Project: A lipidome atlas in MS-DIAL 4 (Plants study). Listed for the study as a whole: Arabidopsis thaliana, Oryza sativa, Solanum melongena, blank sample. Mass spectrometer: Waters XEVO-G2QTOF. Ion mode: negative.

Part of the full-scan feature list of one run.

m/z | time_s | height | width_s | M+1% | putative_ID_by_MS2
941.746 | 450 | 1.4e3 | 5 | 74 |
1065.817 | 452 | 1.8e3 | 4 | - |
1066.819 | 453 | 1.3e3 | 3 | 34 |
601.556 | 457 | 1.6e4 | 6 | 45 | C40H73O3-
521.531 | 457 | 1.3e3 | 5 | 27 |
507.517 | 457 | 8.7e2 | 6 | 41 |
943.760 | 457 | 3.3e3 | 6 | 79 |
937.531 | 460 | 2.0e3 | 3 | 39 |
1089.855 | 461 | 9.1e2 | 5 | 97 |
695.468 | 462 | 1.5e3 | 3 | - |
669.451 | 462 | 1.0e3 | 22 | - |
671.464 | 462 | 1.9e3 | 9 | 34 |
693.444 | 463 | 9.9e2 | 5 | - |
695.463 | 463 | 1.6e3 | 11 | - |
969.780 | 464 | 8.7e2 | 2 | - |
615.572 | 466 | 1.1e3 | 5 | - |
180.842 | 466 | 1.0e3 | 3 | - |
969.775 | 467 | 2.4e3 | 5 | 78 |
959.753 | 469 | 8.6e2 | 4 | - |
957.776 | 471 | 9.6e2 | 5 | - |
748.616 | 477 | 7.2e3 | 7 | 66 |
969.780 | 477 | 1.0e3 | 5 | 77 |
937.528 | 479 | 2.0e3 | 3 | 63 |
180.839 | 480 | 1.1e3 | 11 | - |
671.467 | 481 | 1.2e3 | 14 | - |
1117.879 | 481 | 9.4e2 | 3 | 55 |
971.790 | 483 | 3.0e3 | 6 | - |
109.040 | 483 | 1.9e3 | 351 | - |
972.794 | 484 | 2.1e3 | 5 | - |
937.527 | 484 | 1.1e3 | 2 | 51 |
671.472 | 486 | 1.1e3 | 3 | - |
695.464 | 490 | 9.4e2 | 8 | 58 |
671.464 | 490 | 1.1e3 | 3 | - |
937.528 | 494 | 1.1e3 | 3 | - |
180.838 | 496 | 1.1e3 | 8 | - |
180.841 | 500 | 1.1e3 | 5 | - |
937.538 | 503 | 9.2e2 | 2 | - |
671.468 | 504 | 1.3e3 | 14 | 47 |
695.466 | 505 | 1.1e3 | 29 | 38 |
180.840 | 508 | 9.9e2 | 9 | - |
